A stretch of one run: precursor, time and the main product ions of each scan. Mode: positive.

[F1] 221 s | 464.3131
#mass	I(rel) %
59.064	3
74.097	57
109.104	2
149.023	6
149.088	4
160.073	4
163.154	7
165.094	8
175.133	8
183.093	4
198.147	2
239.128	4
256.261	13
295.209	17
307.322	4
312.187	3
312.323	100
325.226	3
325.248	4
325.268	5
325.302	3
325.317	10
381.216	6
382.296	4
423.318	4
425.307	21
425.328	5
425.358	4
425.391	7
442.218	3
442.335	13
442.362	24
447.259	6
447.290	29
447.339	5
464.314	15

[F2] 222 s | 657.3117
#mass	I(rel) %
279.107	2
301.143	52
312.330	4
325.317	2
329.092	3
375.326	1
385.153	2
393.335	2
409.071	1
413.257	4
425.305	1
442.331	3
442.369	3
447.288	6
464.269	2
464.329	2
464.355	1
464.386	3
468.142	2
478.389	33
485.102	3
524.187	3
541.151	16
579.275	7
579.338	2
579.411	3
579.522	2
580.287	4
597.223	25
636.331	24
653.280	100
653.372	3
653.441	2
653.468	3
653.540	2
657.308	57

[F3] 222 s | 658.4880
#mass	I(rel) %
177.090	13
189.158	1
301.142	37
312.327	5
329.102	6
353.004	2
363.323	1
375.336	2
409.062	2
413.265	4
447.280	2
464.288	2
464.305	1
464.384	4
467.151	4
468.137	1
478.388	36
478.422	4
485.095	3
523.226	1
524.185	2
541.160	18
579.289	8
579.390	2
579.413	4
580.253	3
580.282	2
597.225	31
623.459	3
636.326	24
653.284	100
653.364	2
653.387	4
653.450	3
653.528	4

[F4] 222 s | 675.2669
#mass	I(rel) %
133.061	3
177.089	15
268.198	3
301.142	32
312.319	3
329.109	2
379.290	3
409.066	4
447.281	4
464.302	3
464.365	5
468.157	3
478.392	33
478.440	2
524.214	6
541.144	4
541.169	10
579.289	9
579.340	3
579.438	2
580.263	5
597.219	28
623.455	2
636.320	7
636.341	13
640.425	3
653.288	89
653.360	12
653.436	3
657.310	100
657.468	2
657.519	2
658.290	9
658.316	30
658.491	58
675.265	81

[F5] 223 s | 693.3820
#mass	I(rel) %
59.063	5
177.095	2
301.140	43
302.141	2
413.266	100
414.265	4
415.274	4
478.387	4
541.151	2
579.282	1
579.332	1
579.353	1
597.222	4
636.331	4
636.356	2
653.283	14
653.465	1
653.540	1
657.314	23
657.427	2
657.492	2
658.312	11
658.493	11
675.266	30
675.330	2
675.482	1
691.219	2
691.252	6
691.417	28
691.480	2
691.533	2
693.380	40

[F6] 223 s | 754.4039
#mass	I(rel) %
102.127	2
301.141	27
302.141	2
411.966	2
413.263	100
414.269	7
415.276	7
478.376	1
478.404	2
541.149	2
578.535	3
579.263	2
579.364	3
597.230	5
636.315	1
636.356	1
653.286	20
653.355	1
657.307	16
657.369	2
658.294	2
658.324	6
658.487	12
675.206	2
675.268	26
675.340	1
675.382	2
691.225	6
691.258	1
691.318	1
691.418	25
691.472	3
693.381	52
693.500	5
693.547	2
754.412	2

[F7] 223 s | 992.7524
#mass	I(rel) %
133.085	2
301.140	19
413.266	54
414.268	7
415.277	6
478.387	3
578.527	3
597.199	2
597.247	3
636.314	8
653.275	11
653.325	4
653.472	2
657.299	6
657.322	7
658.318	2
658.343	4
658.479	6
658.507	2
658.529	2
675.258	18
675.290	4
675.428	2
691.255	2
691.416	16
691.455	2
691.497	3
693.244	3
693.386	42
754.428	3
754.461	5
754.497	2
754.546	3
975.724	3
989.616	3
992.742	100

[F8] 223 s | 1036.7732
#mass	I(rel) %
133.087	1
177.113	2
301.132	2
301.146	4
385.376	2
407.144	2
413.267	22
478.391	1
578.522	3
597.242	1
653.267	2
653.299	4
657.267	1
657.299	3
658.325	2
658.478	3
658.511	2
661.372	1
675.243	4
675.273	6
691.231	3
691.354	2
691.418	6
693.377	19
693.478	2
754.426	4
754.525	1
975.701	2
975.730	2
992.622	2
992.737	100
1036.776	22

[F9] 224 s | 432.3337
#mass	I(rel) %
119.085	20
133.061	2
135.079	8
149.023	100
159.064	4
167.032	1
191.070	1
205.086	4
219.057	4
233.170	1
261.166	1
279.097	2
279.156	4
279.174	2
281.127	2
281.148	1
355.280	4
355.298	2
359.331	1
368.361	1
395.237	1
395.268	4
395.332	1
395.387	30
397.347	1
412.260	3
412.285	4
412.293	2
412.337	3
412.417	4
412.446	2
415.206	17

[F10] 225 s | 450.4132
#mass	I(rel) %
59.063	100
60.065	10
60.083	5
88.114	1
133.087	3
149.022	6
151.096	7
195.126	1
279.163	3
329.303	1
347.315	20
355.287	3
377.135	1
389.352	2
391.286	4
391.303	1
395.120	1
395.278	1
395.388	12
412.286	3
415.210	7
432.233	2
432.277	3
432.323	1
433.151	2
433.390	5
433.415	1
436.309	1
436.344	8
436.415	2
450.414	5

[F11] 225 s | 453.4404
#mass	I(rel) %
59.063	12
149.019	1
149.029	2
151.096	4
167.035	3
239.156	4
279.156	3
341.316	1
347.319	29
355.288	3
391.291	6
395.392	3
412.300	4
415.204	3
415.222	3
415.372	4
418.340	1
419.365	3
432.278	2
432.341	3
432.378	3
433.167	5
433.397	14
435.396	2
436.337	6
436.350	1
436.361	1
436.389	2
449.293	1
449.342	96
450.217	2
450.278	3
450.306	3
450.346	100
450.420	13
450.458	1

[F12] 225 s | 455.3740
#mass	I(rel) %
59.063	7
177.149	4
239.153	5
302.139	6
347.316	34
355.283	5
391.288	2
395.382	7
412.323	3
412.409	4
413.260	7
413.292	3
414.271	69
415.214	6
418.340	5
419.373	4
432.271	3
432.356	2
433.390	13
436.331	2
436.362	6
437.404	2
449.338	88
449.401	6
450.346	100
450.398	9
450.425	7
453.170	5
453.217	7
453.259	4
453.293	6
453.327	15
453.362	12
453.402	6
453.446	11
455.374	39

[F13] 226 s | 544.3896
#mass	I(rel) %
88.113	3
154.118	7
239.141	6
301.134	6
347.322	22
355.281	3
391.279	3
395.395	6
411.947	4
413.274	7
414.270	100
415.222	9
432.265	4
432.375	9
433.386	10
436.349	4
449.338	55
449.364	11
450.319	8
450.347	53
450.429	7
453.160	5
453.281	7
453.320	5
453.344	4
453.361	3
453.400	10
453.446	9
455.201	3
455.234	7
455.281	4
455.300	5
455.374	73
455.454	3
509.338	4
544.383	7

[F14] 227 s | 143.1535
#mass	I(rel) %
59.063	12
60.046	1
60.054	1
84.082	4
101.109	5
102.089	1
125.108	1
143.154	100

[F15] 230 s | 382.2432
#mass	I(rel) %
59.051	2
59.061	3
87.045	2
102.129	2
115.074	4
173.110	2
173.124	3
231.158	4
274.972	4
281.208	1
289.171	2
291.265	2
292.986	8
301.289	6
309.272	3
319.111	2
319.203	3
319.302	19
336.124	3
336.256	2
336.324	31
337.232	2
340.355	4
341.094	37
341.307	6
347.236	4
347.339	2
358.120	2
358.197	3
358.239	3
358.309	58
358.368	100
365.225	3
365.260	3
365.348	4
382.245	6

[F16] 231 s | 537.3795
#mass	I(rel) %
59.063	4
129.055	10
147.066	5
149.024	4
173.120	3
175.137	3
203.129	11
231.162	9
239.243	5
274.982	7
292.988	5
319.301	17
329.318	3
336.132	5
336.195	4
336.214	4
336.328	34
340.353	8
341.097	30
341.260	3
341.309	5
347.248	5
358.251	5
358.310	61
358.368	98
365.185	3
365.224	10
365.250	8
365.341	10
382.244	30
382.292	100
382.373	11
385.293	25
403.304	35
425.262	10
537.380	64

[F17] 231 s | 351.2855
#mass	I(rel) %
59.068	27
127.091	15
128.962	7
143.156	10
151.151	14
182.013	4
204.793	8
351.287	100

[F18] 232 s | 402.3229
#mass	I(rel) %
121.029	2
149.023	100
150.026	38
151.027	23
167.035	6
168.035	6
169.041	3
191.066	1
261.149	2
279.161	8
280.162	5
281.164	4
385.195	1
385.289	12
385.328	2
391.285	27
393.202	3
393.231	1
393.254	1
393.293	35
393.357	1
402.322	49

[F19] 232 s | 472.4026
#mass	I(rel) %
59.063	2
88.113	7
139.074	2
149.024	62
150.026	20
151.027	15
151.044	3
167.037	6
169.040	9
191.067	4
209.077	2
267.265	2
279.154	3
279.168	5
280.153	2
281.161	7
283.257	3
340.356	2
341.297	2
361.307	2
367.297	2
385.296	31
385.337	4
391.285	42
391.325	6
393.238	11
393.252	2
393.295	40
393.359	6
402.166	5
402.323	100
402.378	4
405.353	3
413.261	2
413.282	6
455.424	2

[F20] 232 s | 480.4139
#mass	I(rel) %
72.052	1
88.113	17
89.116	7
90.067	2
149.025	8
150.025	1
167.038	2
167.993	6
168.038	1
183.042	2
229.003	3
279.157	3
280.164	3
281.167	1
301.143	2
310.228	2
311.295	12
385.282	1
385.307	6
391.282	17
391.325	2
393.295	12
402.323	40
405.372	5
413.273	5
418.159	3
436.162	4
436.186	1
461.403	2
463.404	8
472.326	2
472.407	4
478.214	4
478.250	4
478.332	2
478.389	100

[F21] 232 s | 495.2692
#mass	I(rel) %
59.062	2
149.021	6
165.026	2
167.992	5
228.998	3
229.012	3
301.130	2
311.294	12
311.314	2
384.298	2
385.276	2
385.293	6
385.324	2
391.279	12
391.318	3
393.275	2
393.296	15
402.323	32
402.358	3
413.271	31
413.312	4
435.171	3
436.183	2
461.410	2
472.274	3
472.333	3
472.376	3
476.873	2
478.357	6
478.392	100
480.144	3
480.262	6
480.306	2
480.355	2
480.389	10
480.414	12

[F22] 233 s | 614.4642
#mass	I(rel) %
133.065	5
177.090	42
301.140	38
302.142	36
311.293	9
335.127	6
336.126	7
385.288	5
391.281	10
393.280	6
393.299	8
402.327	37
413.266	57
429.298	9
436.177	6
437.383	5
439.340	4
443.276	4
461.378	5
467.373	6
472.379	5
478.216	8
478.392	88
480.251	9
480.376	6
495.243	8
495.323	5
495.401	5
563.371	42
580.285	8
580.307	8
580.368	5
580.403	18
580.422	6
580.450	5
614.470	100

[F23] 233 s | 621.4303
#mass	I(rel) %
59.063	20
133.066	3
177.091	33
301.141	25
302.145	26
311.298	5
327.173	3
335.123	5
336.131	7
385.290	4
391.297	3
393.302	4
402.328	16
413.261	22
414.284	3
415.237	5
429.293	5
439.331	3
467.373	11
478.390	48
478.408	7
480.398	6
495.223	3
495.287	5
495.357	6
563.374	28
580.312	4
580.386	5
580.408	6
580.430	5
580.464	3
580.518	3
597.406	6
614.390	6
614.461	100
621.424	95

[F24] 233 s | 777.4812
#mass	I(rel) %
163.114	7
177.092	6
179.106	18
217.154	3
219.173	58
301.138	9
302.146	8
391.287	7
402.315	6
413.267	19
439.337	5
467.379	7
468.210	4
478.390	35
480.262	4
524.264	15
563.360	5
563.383	6
563.403	6
580.409	9
580.538	7
592.267	5
614.343	4
614.396	3
614.460	41
614.499	12
621.305	9
621.352	7
621.420	100
621.497	8
630.317	5
648.310	4
648.337	28
704.384	4
742.439	4
777.483	48

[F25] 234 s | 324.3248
#mass	I(rel) %
59.051	5
87.046	3
87.082	2
115.077	5
149.024	7
181.098	3
195.180	3
199.077	3
205.086	2
210.121	2
210.162	2
213.143	2
220.129	2
221.118	4
223.112	5
239.240	7
275.269	3
277.176	5
279.097	2
279.168	2
282.197	3
289.199	5
293.282	6
294.185	4
294.208	5
294.221	4
307.180	3
307.217	12
311.137	4
311.170	2
311.189	3
311.205	2
311.232	6
311.251	5
311.296	45
324.327	100

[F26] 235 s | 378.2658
#mass	I(rel) %
100.111	5
144.034	1
149.023	8
151.095	2
156.139	1
157.029	3
173.117	2
205.090	2
239.235	7
241.126	6
255.187	2
271.185	2
279.166	2
282.190	3
289.156	1
289.177	2
289.213	4
293.182	2
293.285	1
294.201	5
307.166	2
307.209	4
307.264	3
311.177	3
311.189	4
311.257	2
311.297	23
324.155	2
324.174	2
324.204	18
324.232	14
324.258	1
324.327	100
336.198	1
343.312	3
361.332	5

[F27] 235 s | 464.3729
#mass	I(rel) %
74.098	76
149.023	6
171.138	6
191.121	4
195.122	3
239.234	5
240.138	3
241.155	3
276.198	6
279.167	6
282.196	5
292.982	5
293.224	3
293.280	3
293.992	4
307.218	8
311.211	4
311.290	7
311.306	10
324.165	4
324.208	14
324.233	7
324.269	5
324.327	100
325.225	4
343.229	5
361.327	3
378.190	4
378.222	5
378.271	11
378.305	18
378.367	6
396.146	5
447.330	3
447.356	3
464.376	83

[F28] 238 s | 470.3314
#mass	I(rel) %
59.063	2
87.046	2
113.062	2
133.068	1
175.130	2
203.129	3
226.184	1
233.173	2
247.139	1
253.178	1
284.178	2
295.189	1
312.328	100
313.208	3
351.240	2
361.235	1
361.349	3
378.358	2
379.228	3
379.320	2
379.350	2
385.337	1
393.371	2
396.261	22
396.328	6
396.355	2
396.390	9
396.414	2
421.376	4
435.420	2
453.226	3
453.310	10
453.362	4
453.398	3
453.421	2
453.443	2

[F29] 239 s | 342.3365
#mass	I(rel) %
57.073	3
128.106	2
129.092	2
135.118	4
139.108	2
149.134	5
153.127	4
156.135	3
157.123	2
170.159	2
177.168	2
181.159	3
184.166	2
212.214	2
213.181	3
227.200	2
241.220	2
254.246	4
254.283	2
255.235	3
256.259	4
256.267	2
296.332	2
301.141	38
303.304	8
307.312	2
321.185	2
321.318	10
325.309	11
325.327	4
338.214	4
338.226	6
338.242	2
338.274	3
338.344	100
342.337	10

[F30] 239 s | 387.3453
#mass	I(rel) %
59.063	3
85.066	7
88.115	1
123.111	2
149.131	2
153.133	2
163.147	2
173.129	4
185.150	2
191.187	2
213.194	2
227.193	3
237.214	2
241.208	1
256.260	4
256.280	2
269.239	3
279.271	2
289.291	2
301.141	56
303.310	4
321.322	13
324.184	2
325.310	21
338.136	1
338.210	1
338.226	5
338.344	100
342.102	3
342.140	1
342.313	6
342.339	5
342.356	4
342.414	1
369.335	5
369.353	8

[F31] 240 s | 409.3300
#mass	I(rel) %
57.071	3
71.087	4
149.024	64
150.027	28
167.032	11
167.136	4
168.051	5
171.137	4
173.133	5
195.123	4
199.169	5
251.235	3
279.151	4
280.159	7
282.278	3
301.141	62
303.302	7
307.284	4
307.305	4
321.317	15
325.315	16
338.222	4
338.342	100
342.097	3
342.201	4
342.339	5
342.371	5
369.341	13
387.195	3
387.213	4
387.236	3
387.253	4
387.283	4
387.350	9
392.287	30
409.328	96

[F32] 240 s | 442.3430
#mass	I(rel) %
107.069	1
149.025	3
150.028	1
155.036	1
156.137	4
174.149	13
297.280	21
301.141	5
303.288	6
305.294	2
338.339	8
369.332	2
375.327	2
387.347	1
392.293	4
393.348	2
407.259	2
409.264	2
409.330	16
413.371	3
425.317	3
425.342	1
425.363	4
430.246	5
430.389	100
442.341	8

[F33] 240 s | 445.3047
#mass	I(rel) %
156.138	2
174.150	8
233.178	1
297.281	18
301.142	5
303.284	4
303.301	2
321.321	2
338.346	7
342.331	2
369.343	1
375.324	5
392.282	4
393.332	1
407.269	1
407.344	2
407.404	1
409.333	10
411.350	2
413.367	3
425.307	8
425.363	5
430.224	3
430.253	2
430.320	1
430.388	100
442.292	2
442.340	9
442.393	1
442.416	1
445.308	17

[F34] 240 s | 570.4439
#mass	I(rel) %
133.066	4
156.140	1
174.149	5
177.091	46
297.279	15
301.142	4
303.294	7
325.318	2
338.230	2
338.340	6
342.322	1
369.336	2
371.210	8
375.319	2
387.343	2
389.235	2
392.280	2
409.202	1
409.331	14
409.371	1
413.353	2
413.382	2
425.320	7
425.367	2
428.366	1
429.039	1
430.242	5
430.390	100
442.346	9
442.380	4
445.231	2
445.304	38
445.370	4
552.490	1
553.383	1
570.441	48

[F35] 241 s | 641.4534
#mass	I(rel) %
59.062	4
133.066	4
174.147	3
177.091	73
297.277	15
301.147	8
303.285	5
303.304	4
321.315	2
338.345	7
371.201	9
371.215	4
375.326	2
392.299	4
393.345	4
409.333	17
412.384	4
425.311	6
425.329	5
430.249	3
430.392	100
442.306	3
442.339	6
442.363	3
445.217	5
445.259	3
445.307	35
445.370	3
521.414	3
552.434	3
553.388	3
570.317	4
570.375	5
570.438	77
570.518	6
641.458	19

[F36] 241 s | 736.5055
#mass	I(rel) %
59.062	6
177.089	1
203.142	1
219.173	100
224.105	2
242.116	8
297.280	2
371.199	1
371.217	2
404.222	2
409.324	2
413.267	3
425.321	2
430.254	1
430.388	13
445.307	4
460.275	3
566.307	1
570.344	1
570.442	21
570.493	1
580.538	30
622.388	8
624.498	1
641.342	2
641.457	5
641.484	3
641.533	2
641.572	2
678.446	29
695.354	16
695.475	68
695.576	3
736.505	49

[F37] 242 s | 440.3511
#mass	I(rel) %
107.069	1
115.075	1
198.987	2
256.261	11
285.174	1
303.288	19
309.224	4
311.114	1
325.310	2
325.334	1
326.242	2
326.344	100
336.301	1
368.264	1
368.368	2
385.177	2
385.213	1
385.234	4
385.289	3
385.315	5
385.400	2
405.375	4
423.301	2
423.335	2
423.387	5
440.354	8

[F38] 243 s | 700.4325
#mass	I(rel) %
198.990	3
219.181	3
256.265	11
285.171	3
303.180	3
303.290	46
309.230	5
310.313	2
326.266	3
326.343	100
347.243	2
368.278	3
368.371	3
385.304	3
385.333	9
391.283	2
399.235	2
405.279	4
405.374	13
413.272	4
423.252	4
423.326	5
423.384	11
440.209	3
440.294	20
440.332	4
440.355	17
440.396	4
495.412	2
511.395	2
659.291	12
665.481	2
665.517	3
683.401	3
683.484	2
700.431	87

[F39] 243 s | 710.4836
#mass	I(rel) %
59.063	8
256.265	5
264.095	3
303.291	15
310.231	2
326.342	42
385.192	2
385.230	3
385.288	2
385.327	2
385.345	4
399.245	4
405.360	2
405.379	4
423.326	3
423.382	5
440.283	10
440.325	3
440.349	9
482.260	2
482.280	3
495.394	2
511.407	3
602.528	4
659.263	3
659.303	12
665.507	5
682.562	4
683.303	5
683.403	3
683.498	2
683.522	3
693.426	2
700.434	100
700.542	47
710.486	47

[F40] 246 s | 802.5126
#mass	I(rel) %
59.063	7
766.439	29
782.418	100
802.514	85

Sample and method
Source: Mus musculus
Sample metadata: genotype: wild type; time: 1 year old; material: retinal tissue
Project: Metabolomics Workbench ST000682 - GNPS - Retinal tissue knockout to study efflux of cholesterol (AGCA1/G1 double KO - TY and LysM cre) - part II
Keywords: Metabolomics Workbench, ST000682, MS analysis
